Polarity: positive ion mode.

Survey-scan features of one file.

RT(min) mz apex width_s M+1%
15.95 508.493 9.3e1 11 -
15.95 397.302 4.4e1 4 -
15.96 520.488 7.9e1 6 -
15.96 625.650 5.5e1 6 -
15.96 490.439 2.5e1 8 -
15.96 713.671 2.2e1 4 -
15.97 579.572 1.0e2 6 -
15.97 664.678 9.7e1 8 -
15.97 656.627 6.4e1 6 -
15.97 530.478 3.4e1 5 -
15.97 483.474 2.3e1 6 -
15.97 147.936 1.2e1 4 -
15.97 560.524 8.9e1 19 -
15.97 539.533 7.5e1 5 -
15.97 115.969 1.8e1 3 -
15.98 577.550 8.4e1 5 -
15.98 517.448 2.2e1 3 -
15.98 740.691 2.0e1 4 -
15.98 727.672 1.7e1 5 -
15.98 102.096 1.5e1 3 -
15.99 593.587 1.1e2 19 -
15.99 226.957 7.4e1 4 -
16.00 139.992 9.0e1 8 -
16.00 635.631 7.8e1 14 -
16.00 651.662 7.3e1 14 -
16.00 182.970 4.4e1 4 -
16.00 557.489 2.9e1 6 -
16.01 228.202 5.5e1 4 -
16.01 655.611 4.1e1 6 -
16.01 506.254 3.5e1 3 -
16.01 430.918 3.3e1 3 -
16.01 103.959 2.5e1 6 -
16.02 602.576 1.2e2 4 -
16.02 688.674 7.3e1 12 -
16.02 660.430 5.4e1 3 -
16.02 186.985 4.4e1 4 -
16.02 158.972 4.0e1 6 -
16.02 146.982 3.9e1 3 -
16.02 505.260 1.1e2 10 -
16.02 652.664 9.8e1 3 -
16.02 526.535 8.7e1 4 -
16.02 642.600 8.7e1 8 -
16.02 633.611 8.3e1 3 -
16.02 586.540 7.0e1 8 -
16.02 643.586 5.0e1 6 -
16.02 535.504 4.6e1 4 -
16.02 671.632 4.3e1 6 -
16.03 534.508 9.4e1 8 -
16.03 510.502 8.7e1 4 -
16.03 294.297 7.2e1 3 -
16.03 441.323 3.6e1 3 -
16.04 520.497 8.4e1 3 -
16.04 627.569 4.4e1 4 -
16.04 404.361 2.0e1 3 -
16.05 528.539 4.7e1 5 -
16.05 493.457 2.2e1 5 -
16.06 609.616 8.2e1 6 -
16.06 143.964 7.2e1 9 -
16.06 482.470 5.5e1 4 -
16.06 492.471 4.0e1 6 -
16.06 265.971 3.2e1 6 -
16.06 495.489 2.7e1 4 -
16.06 223.993 2.1e1 4 -
16.07 588.551 1.2e2 10 -
16.07 664.667 9.0e1 4 -
16.07 637.647 7.4e1 4 -
16.07 603.569 7.2e1 10 -
16.07 100.015 1.8e1 4 -
16.08 567.563 8.6e1 2 -
16.08 555.573 5.8e1 7 -
16.08 682.671 4.4e1 5 -
16.08 468.456 4.1e1 8 -
16.08 729.692 3.1e1 4 -
16.08 658.631 1.0e2 12 -
16.08 512.514 8.3e1 5 -
16.08 686.666 6.4e1 7 -
16.08 527.248 4.4e1 3 -
16.08 407.342 4.1e1 7 -
16.09 591.565 8.7e1 3 -
16.09 623.636 8.6e1 9 -
16.09 679.670 5.2e1 6 -
16.10 662.657 9.7e1 5 -
16.10 600.547 7.5e1 3 -
16.10 549.527 7.0e1 4 -
16.10 720.729 4.5e1 6 -
16.11 510.511 8.8e1 5 -
16.11 678.700 8.7e1 3 -
16.11 597.602 5.2e1 7 -
16.11 547.510 4.8e1 6 -
16.11 509.500 3.3e1 8 -
16.12 561.521 4.7e1 5 -
16.13 520.492 7.2e1 6 -
16.13 667.679 4.3e1 7 -
16.13 774.758 2.1e1 3 -
16.13 565.562 9.5e1 5 -
16.14 496.489 7.6e1 10 -
16.14 537.505 5.5e1 3 -
16.14 571.576 2.6e1 5 -
16.15 624.635 1.2e2 10 -
16.15 658.619 9.2e1 4 -
16.15 583.599 6.6e1 4 -
16.15 684.650 6.1e1 8 -
16.15 706.704 5.6e1 4 -
16.15 541.555 4.3e1 4 -
16.15 514.521 4.1e1 5 -
16.16 631.599 7.2e1 6 -
16.16 535.514 4.5e1 3 -
16.16 527.230 3.2e1 6 -
16.16 599.496 2.8e1 6 -
16.16 103.958 2.4e1 5 -
16.17 664.679 1.0e2 5 -
16.17 250.186 7.7e1 5 -
16.17 656.620 6.9e1 5 -
16.17 702.694 5.9e1 5 -
16.17 640.569 3.3e1 6 -
16.18 588.560 1.1e2 4 -
16.18 567.569 9.8e1 4 -
16.18 484.489 6.0e1 7 -
16.18 671.631 5.9e1 10 -
16.18 498.509 5.6e1 3 -
16.18 470.490 3.5e1 3 -
16.19 672.654 8.1e1 13 -
16.19 268.232 5.4e1 3 -
16.19 701.679 3.8e1 3 -
16.19 545.491 3.1e1 6 -
16.19 733.738 2.8e1 5 -
16.19 750.786 2.3e1 5 -
16.19 136.022 1.6e1 6 -
16.19 539.547 6.2e1 4 -
16.19 663.673 5.7e1 4 -
16.19 668.607 4.8e1 4 -
16.19 146.988 4.0e1 4 -
16.19 627.550 3.3e1 5 -
16.19 485.372 2.5e1 6 -
16.19 129.986 2.3e1 3 -
16.20 581.593 9.2e1 9 -
16.20 510.510 8.9e1 2 -
16.20 690.694 8.6e1 16 -
16.20 675.656 6.2e1 4 -
16.21 595.604 9.5e1 13 -
16.21 512.519 7.8e1 8 -
16.21 617.591 6.4e1 4 -
16.21 143.965 4.6e1 9 -
16.21 140.999 3.9e1 7 -
16.22 652.665 1.1e2 8 -
16.22 600.555 7.7e1 6 -
16.22 742.780 2.9e1 5 -
16.23 577.551 7.4e1 8 -
16.23 507.469 2.5e1 5 -
16.24 588.544 9.0e1 3 -
16.24 546.502 7.4e1 5 -
16.24 551.536 7.3e1 8 -
16.24 265.972 5.4e1 5 -
16.24 644.626 1.0e2 5 -
16.24 553.550 8.2e1 4 -
16.24 663.651 7.3e1 5 -
16.24 532.486 6.4e1 8 -
16.24 685.628 3.7e1 6 -
16.24 102.086 1.5e1 6 -
16.24 142.000 1.2e1 5 -
16.25 504.446 2.9e1 6 -
16.25 818.759 1.7e1 3 -
16.26 636.135 9.5e1 5 -
16.26 651.140 7.6e1 2 -
16.26 563.543 7.1e1 9 -
16.26 520.482 5.9e1 4 -
16.26 561.522 4.6e1 3 -
16.26 521.485 4.2e1 6 -
16.26 531.484 3.7e1 5 -
16.26 443.342 2.6e1 8 -
16.27 646.628 1.1e2 4 -
16.27 556.578 6.4e1 5 -
16.27 362.941 3.9e1 7 -
16.27 100.509 3.8e1 7 -
16.27 111.522 2.8e1 6 -
16.28 647.642 9.5e1 3 -
16.28 515.434 1.7e1 5 -
16.28 113.014 1.3e1 9 -
16.29 630.596 1.1e2 8 -
16.29 651.672 6.9e1 6 -
16.29 493.445 2.5e1 5 -
16.30 591.558 8.7e1 6 -
16.30 704.709 6.3e1 5 -
16.30 736.661 2.4e1 4 -
16.30 103.955 2.3e1 5 -
16.30 115.087 1.8e1 3 -
16.30 588.556 1.0e2 8 -
16.30 621.606 8.3e1 3 -
16.30 659.629 6.4e1 3 -
16.30 547.500 5.2e1 12 -
16.30 337.325 4.5e1 4 -
16.31 555.585 4.9e1 6 -
16.32 638.661 1.1e2 7 -
16.32 662.659 1.0e2 9 -
16.32 579.573 9.4e1 4 -
16.32 642.604 8.8e1 9 -
16.32 129.994 2.4e1 5 -
16.32 739.685 1.7e1 6 -
16.33 536.519 1.1e2 12 -
16.33 607.607 1.0e2 9 -
16.33 265.968 5.5e1 4 -
16.33 494.474 5.3e1 10 -
16.33 657.620 5.0e1 7 -
16.33 601.573 4.1e1 3 -
16.33 141.981 3.0e1 7 -
16.33 341.277 2.2e1 4 -
16.34 510.510 9.0e1 3 -
16.34 603.563 6.7e1 4 -
16.34 691.676 4.0e1 7 -
16.34 478.435 2.5e1 7 -
16.35 610.633 1.2e2 4 -
16.35 660.652 1.0e2 6 -
16.35 621.620 1.0e2 5 -
16.35 686.677 6.9e1 5 -
16.35 611.628 5.6e1 6 -
16.35 744.726 4.9e1 5 -
16.35 495.474 3.3e1 6 -
16.35 141.000 3.1e1 11 -
16.35 678.691 9.3e1 10 -
16.35 540.547 9.3e1 5 -
16.35 649.644 8.6e1 6 -
16.35 406.330 7.6e1 7 -
16.35 600.547 7.4e1 5 -
16.35 716.704 6.4e1 5 -
16.35 698.660 4.9e1 6 -
16.36 534.507 8.7e1 4 -
16.36 136.026 3.2e1 4 -
16.37 660.640 1.0e2 16 -
16.37 651.666 8.0e1 3 -
16.37 184.992 4.3e1 10 -
16.37 729.701 2.3e1 3 -
16.38 676.680 1.1e2 23 -
16.38 565.554 9.1e1 20 -
16.38 567.564 8.6e1 6 -
16.38 659.620 7.2e1 3 -
16.38 672.641 7.1e1 6 -
16.38 566.886 2.6e1 9 -
16.39 144.987 9.5e1 35 -
16.39 355.295 2.2e1 6 -
16.40 512.526 8.3e1 6 -
16.40 692.687 7.1e1 5 -
16.40 528.545 4.3e1 4 -
16.40 170.103 1.9e1 5 -
16.41 540.544 9.9e1 7 -
16.41 581.585 9.0e1 12 -
16.41 701.642 4.0e1 4 -
16.41 521.481 3.9e1 3 -
16.41 644.622 1.1e2 7 -
16.41 688.678 8.3e1 11 -
16.41 555.579 5.2e1 4 -
16.41 587.524 3.9e1 3 -
16.42 589.550 7.5e1 23 -
16.42 313.236 3.0e1 5 -
16.42 585.623 2.5e1 5 -
16.42 786.783 2.0e1 4 -
16.42 773.775 1.7e1 5 -
16.43 619.595 1.0e2 9 -
16.43 526.540 8.6e1 7 -
16.43 700.662 6.2e1 4 -
16.43 561.529 4.3e1 3 -
16.43 788.635 3.6e1 5 -
16.44 522.501 9.3e1 8 -
16.44 663.655 6.8e1 6 -
16.44 504.456 3.5e1 11 -
16.44 754.712 3.1e1 5 -
16.45 558.496 4.6e1 2 -
16.45 480.454 4.0e1 6 -
16.45 585.513 3.7e1 4 -
16.46 661.649 7.2e1 5 -
16.46 726.681 3.4e1 5 -
16.46 472.471 2.6e1 4 -
16.46 452.421 1.8e1 6 -
16.46 609.615 9.3e1 14 -
16.46 659.634 7.7e1 6 -
16.46 553.550 6.6e1 6 -
16.46 706.708 6.5e1 6 -
16.46 586.547 6.4e1 6 -
16.46 572.517 4.3e1 5 -
16.46 663.478 2.9e1 3 -
16.46 557.467 2.2e1 4 -
16.47 638.654 1.2e2 19 -
16.47 577.551 8.2e1 6 -
16.47 539.545 5.8e1 12 -
16.47 681.664 4.8e1 4 -
16.47 112.017 4.7e1 10 -
16.47 717.688 3.2e1 3 -
16.47 756.717 3.1e1 5 -
16.47 483.481 2.5e1 6 -
16.48 647.630 9.6e1 7 -
16.48 406.333 7.9e1 4 -
16.48 549.520 6.2e1 8 -
16.48 546.509 6.0e1 3 -
16.48 528.557 4.6e1 4 -
16.48 482.466 4.0e1 4 -
16.48 763.736 2.3e1 4 -
16.49 664.670 1.1e2 7 -
16.49 602.568 1.0e2 10 -
16.49 588.546 9.4e1 4 -
16.49 574.536 9.3e1 13 -
16.49 682.662 5.4e1 6 -
16.49 624.201 2.1e1 3 -
16.50 540.555 1.0e2 12 -
16.50 658.636 9.5e1 15 -
16.50 692.702 9.0e1 6 -
16.50 520.494 6.3e1 5 -
16.50 712.675 5.0e1 6 -
16.50 698.662 4.9e1 5 -
16.50 723.678 4.6e1 5 -
16.50 542.545 4.6e1 6 -
16.51 670.619 6.1e1 4 -
16.51 682.649 6.1e1 6 -
16.51 532.481 5.5e1 8 -
16.51 146.987 5.0e1 5 -
16.51 103.956 2.7e1 13 -
16.52 548.522 9.8e1 6 -
16.52 535.508 4.4e1 3 -
16.52 102.086 3.6e1 4 -
16.52 136.025 3.1e1 4 -
16.52 731.708 2.8e1 5 -
16.52 170.101 2.4e1 4 -
16.52 471.364 1.3e1 4 -
16.52 616.587 1.1e2 10 -
16.52 510.498 7.3e1 4 -
16.52 625.642 5.9e1 4 -
16.52 611.196 3.7e1 4 -
16.52 365.112 2.8e1 4 -
16.53 536.527 1.0e2 9 -
16.53 645.610 8.2e1 12 -
16.53 628.578 7.2e1 4 -
16.53 703.661 4.9e1 4 -
16.53 513.429 1.7e1 4 -
16.54 526.536 8.4e1 6 -
16.54 675.660 7.1e1 3 -
16.54 677.664 6.3e1 4 -
16.54 720.734 5.4e1 4 -
16.54 146.983 3.5e1 6 -
16.54 605.901 1.9e1 4 -
16.55 506.470 4.7e1 9 -
16.55 528.553 3.4e1 4 -
16.56 533.480 5.3e1 7 -
16.56 613.531 4.7e1 4 -
16.57 479.420 1.9e1 5 -
16.57 646.635 1.1e2 4 -
16.57 588.555 9.4e1 7 -
16.57 686.649 8.0e1 5 -
16.57 698.674 5.2e1 6 -
16.57 587.529 5.0e1 6 -
16.57 511.502 3.5e1 3 -
16.57 768.764 2.3e1 5 -
16.57 449.374 2.0e1 4 -
16.58 658.618 9.4e1 4 -
16.58 642.589 7.5e1 4 -
16.58 600.552 7.4e1 8 -
16.58 637.633 7.3e1 3 -
16.58 525.512 5.3e1 6 -
16.58 570.485 4.0e1 5 -
16.59 662.662 1.1e2 8 -
16.59 644.607 9.5e1 5 -
16.59 635.621 9.3e1 5 -
16.59 643.601 7.0e1 5 -
16.59 569.573 6.4e1 4 -
16.59 549.518 5.6e1 6 -
16.59 518.463 3.9e1 4 -
16.60 562.538 1.2e2 13 -
16.60 690.688 9.3e1 3 -
16.60 554.555 9.1e1 4 -
16.60 508.479 6.7e1 5 -
16.60 362.938 5.9e1 3 -
16.60 561.524 5.0e1 4 -
16.60 712.676 4.4e1 4 -
16.60 710.661 3.9e1 4 -
16.60 679.730 3.4e1 4 -
16.60 401.945 2.0e1 3 -
16.61 631.594 8.0e1 5 -
16.61 699.647 5.0e1 4 -
16.62 672.637 8.6e1 4 -
16.62 617.583 8.3e1 4 -
16.62 546.508 6.5e1 8 -
16.62 503.431 2.4e1 5 -
16.63 553.555 7.2e1 2 -
16.63 537.520 6.3e1 9 -
16.63 506.480 5.5e1 8 -
16.63 742.698 3.4e1 3 -
16.63 593.585 1.1e2 10 -
16.63 158.970 7.8e1 11 -
16.63 677.664 6.0e1 4 -
16.63 732.742 4.4e1 3 -
16.63 469.929 3.4e1 6 -
16.63 149.931 1.6e1 6 -
16.64 595.606 9.4e1 4 -
16.64 673.638 5.8e1 11 -
16.64 500.519 2.9e1 5 -
16.64 103.962 2.6e1 5 -
16.65 550.529 1.1e2 10 -
16.65 621.611 9.0e1 4 -
16.65 680.670 5.7e1 6 -
16.65 657.595 5.1e1 7 -
16.65 519.479 3.0e1 3 -
16.65 495.484 2.4e1 4 -
16.65 454.444 2.0e1 7 -
